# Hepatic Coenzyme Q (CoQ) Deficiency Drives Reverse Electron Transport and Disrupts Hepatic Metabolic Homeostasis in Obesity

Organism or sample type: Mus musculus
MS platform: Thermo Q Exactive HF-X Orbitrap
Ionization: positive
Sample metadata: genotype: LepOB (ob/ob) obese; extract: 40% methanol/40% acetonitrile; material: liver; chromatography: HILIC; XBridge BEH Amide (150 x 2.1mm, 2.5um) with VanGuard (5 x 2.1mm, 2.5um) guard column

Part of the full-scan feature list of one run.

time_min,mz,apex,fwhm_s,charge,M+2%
0.28,198.989,2.4e5,18,-,-
0.57,198.989,2.6e5,43,-,-
1.01,88.076,2.7e5,67,-,-
1.10,680.481,7.0e5,6,1,-
1.10,884.545,6.2e5,7,1,24
1.10,663.454,4.4e5,7,-,-
1.10,656.526,3.8e5,7,1,-
1.10,721.508,2.6e5,6,-,-
1.10,433.285,2.3e5,7,-,-
1.13,658.541,1.5e6,5,1,4
1.13,608.526,1.3e6,5,1,-
1.13,636.557,1.2e6,7,1,-
1.13,634.541,8.4e5,5,1,-
1.13,385.274,4.6e5,5,1,-
1.13,339.290,4.3e5,5,1,-
1.13,684.557,3.8e5,5,1,-
1.13,632.526,3.5e5,7,1,-
1.13,838.560,3.4e5,5,1,-
1.13,582.510,2.5e5,5,1,-
1.13,613.481,2.5e5,5,1,-
1.13,337.274,2.4e5,5,1,-
1.13,682.541,2.2e5,7,1,-
1.13,584.526,2.1e5,7,1,-
1.13,313.274,2.1e5,5,-,-
1.13,311.258,1.9e5,5,-,-
1.15,393.286,5.9e6,4,1,-
1.15,610.541,2.3e6,7,1,-
1.15,376.260,1.9e6,4,-,-
1.15,228.233,5.6e5,6,-,-
1.15,638.573,5.2e5,6,1,-
1.15,612.558,4.8e5,6,1,-
1.15,398.242,4.7e5,4,-,-
1.15,615.497,4.6e5,6,-,-
1.15,458.348,4.4e5,4,-,-
1.15,414.322,3.0e5,4,-,-
1.15,663.497,2.3e5,5,1,-
1.17,237.106,4.2e6,5,-,-
1.17,502.374,4.4e5,5,-,-
1.17,546.401,4.2e5,5,-,-
1.17,590.427,3.7e5,4,-,-
1.17,532.385,3.4e5,4,-,-
1.17,620.438,2.5e5,4,-,-
1.17,120.081,2.4e5,8,-,-
1.20,828.553,1.6e6,5,1,-
1.20,854.570,9.2e5,4,-,-
1.20,235.090,9.2e5,5,-,-
1.20,856.586,6.2e5,5,1,-
1.20,818.570,2.6e5,9,1,-
1.22,806.570,7.6e7,7,1,23
1.22,832.586,1.4e7,7,1,-
1.22,804.555,4.9e6,5,1,-
1.22,830.571,4.4e6,5,1,-
1.22,790.539,1.6e6,9,1,-
1.22,260.082,1.4e6,24,1,-
1.22,778.539,8.5e5,5,1,-
1.22,794.571,4.3e5,5,1,-
1.22,792.590,2.0e5,6,1,-
1.22,762.508,1.9e5,7,1,-
1.23,238.100,1.9e8,15,1,33
1.23,782.570,3.7e7,6,1,-
1.23,834.601,2.1e7,9,1,14
1.23,780.555,1.3e7,8,1,-
1.23,756.555,6.8e6,6,1,-
1.23,764.523,5.0e6,7,1,-
1.23,220.089,1.4e6,5,1,31
1.23,730.539,7.6e5,5,1,-
1.23,820.586,6.5e5,8,1,25
1.23,738.508,6.3e5,6,1,-
1.23,184.074,5.4e5,9,-,-
1.23,796.587,5.2e5,7,1,-
1.23,341.048,5.0e5,5,-,-
1.23,818.591,3.0e5,6,-,-
1.23,343.046,2.9e5,9,-,-
1.23,754.539,2.9e5,6,1,-
1.23,774.566,2.8e5,5,-,-
1.23,790.560,2.8e5,7,1,-
1.23,794.606,2.6e5,6,-,-
1.23,822.565,2.5e5,5,-,-
1.23,826.596,2.2e5,6,1,-
1.23,816.575,2.2e5,5,-,-
1.23,800.581,2.1e5,5,-,-
1.23,222.068,2.0e5,14,-,-
1.23,152.026,2.0e5,9,-,-
1.25,758.570,6.0e7,6,1,-
1.25,784.586,2.9e7,7,1,-
1.25,810.602,2.2e7,7,1,-
1.25,207.057,8.0e6,15,-,-
1.25,125.016,5.9e6,15,1,33
1.25,179.062,2.8e6,15,1,28
1.25,732.555,2.5e6,6,1,-
1.25,209.054,2.4e6,16,1,-
1.25,766.540,1.5e6,9,1,-
1.25,740.524,1.2e6,7,1,-
1.25,792.555,9.2e5,10,1,-
1.25,327.032,5.5e5,4,-,-
1.25,189.047,3.7e5,9,-,-
1.25,163.031,2.8e5,18,-,-
1.25,798.602,2.7e5,7,-,-
1.25,165.010,2.0e5,16,-,-
1.28,224.084,3.4e7,15,1,33
1.28,786.602,3.1e7,7,1,12
1.28,760.587,1.6e7,7,1,12
1.28,114.092,1.4e6,6,-,-
1.28,734.571,9.2e5,6,1,17
1.28,769.558,7.9e5,20,1,28
1.28,772.586,7.1e5,6,1,18
1.28,239.097,7.0e5,16,-,-
1.28,742.540,5.5e5,9,1,-
1.28,716.523,4.1e5,6,1,-
1.28,744.555,3.6e5,7,1,-
1.28,238.165,3.2e5,9,-,-
1.28,206.073,2.5e5,9,-,-
1.30,300.290,5.0e5,5,-,-
1.32,221.111,8.2e7,14,1,4
1.32,222.108,5.7e5,14,-,-
1.32,222.111,5.2e5,14,-,-
1.32,104.108,3.2e5,4,-,-
1.34,181.029,7.3e6,15,1,1
1.34,254.094,1.2e6,18,1,35
1.34,297.991,1.0e6,11,1,-
1.34,256.965,7.9e5,11,1,-
1.34,338.968,6.6e5,13,-,-
1.34,143.995,3.5e5,17,-,-
1.34,157.975,3.1e5,21,-,-
1.34,165.051,2.9e5,18,1,20
1.34,97.992,2.4e5,17,-,-
1.34,199.039,2.0e5,31,-,-
1.36,140.002,1.8e7,15,1,1
1.36,200.023,2.5e6,15,1,-
1.36,261.131,2.5e6,19,1,-
1.36,98.976,2.3e6,15,1,-
1.36,180.979,2.1e6,9,-,-
1.36,158.013,1.6e6,21,-,-
1.36,305.157,1.4e6,15,1,-
1.36,349.184,5.7e5,13,1,-
1.36,199.001,4.7e5,19,-,-
1.36,255.981,2.7e5,11,-,-
1.36,296.957,2.3e5,11,-,-
1.36,158.973,2.1e5,18,-,-
1.36,124.025,1.9e5,14,-,-
1.38,158.997,6.1e5,13,-,-
1.38,218.034,3.1e5,17,-,-
1.38,177.007,2.3e5,15,-,-
1.38,277.105,2.0e5,14,-,-
1.40,904.592,7.0e5,6,1,18
1.40,262.079,4.0e5,24,-,-
1.42,240.079,2.1e6,19,-,-
1.45,246.066,4.4e5,23,1,39
1.47,262.982,9.2e5,23,-,-
1.47,222.005,4.1e5,19,-,-
1.47,198.989,2.6e5,23,-,-
1.47,138.968,2.3e5,25,-,-
1.51,533.326,2.2e5,16,1,-
1.58,327.032,4.8e5,22,1,60
1.75,240.079,2.6e6,14,1,33
1.79,128.954,3.9e5,14,-,-
1.79,121.967,2.1e5,13,-,-
1.84,806.570,3.1e7,5,1,29
1.84,496.341,1.5e7,4,1,-
1.84,524.372,1.4e7,4,1,-
1.84,200.238,6.2e6,4,-,-
1.84,214.253,5.5e6,4,1,-
1.84,780.555,5.2e6,5,1,-
1.84,520.341,3.2e6,4,1,-
1.84,756.555,3.0e6,5,1,-
1.84,522.356,2.8e6,4,1,-
1.84,228.269,2.0e6,4,-,-
1.84,242.285,1.7e6,4,1,-
1.84,285.290,1.4e6,4,-,-
1.84,804.555,1.4e6,5,1,-
1.84,272.259,1.1e6,4,-,-
1.84,313.322,1.1e6,4,-,-
1.84,426.358,1.1e6,4,-,-
1.84,830.571,8.9e5,5,1,-
1.84,412.322,7.9e5,4,-,-
1.84,546.355,7.5e5,5,-,-
1.84,518.323,6.9e5,5,-,-
1.84,184.074,6.6e5,5,-,-
1.84,482.325,5.8e5,5,-,-
1.84,454.293,4.4e5,4,-,-
1.84,300.290,3.6e5,4,-,-
1.84,256.300,3.6e5,4,-,-
1.84,778.539,3.2e5,5,1,-
1.84,730.540,2.9e5,7,-,-
1.86,786.602,4.7e7,5,1,15
1.86,758.571,4.3e7,5,1,-
1.86,760.586,2.5e7,5,1,11
1.86,784.586,2.0e7,5,1,-
1.86,810.602,2.0e7,5,1,-
1.86,782.571,1.7e7,5,1,-
1.86,834.602,1.6e7,5,1,14
1.86,812.618,1.3e7,5,1,12
1.86,832.586,4.8e6,5,1,-
1.86,703.576,2.9e6,5,1,8
1.86,768.555,2.8e6,6,1,10
1.86,764.524,2.7e6,5,1,-
1.86,904.592,2.2e6,6,1,17
1.86,123.056,1.9e6,5,1,-
1.86,732.555,1.8e6,5,1,-
1.86,734.571,1.7e6,5,1,10
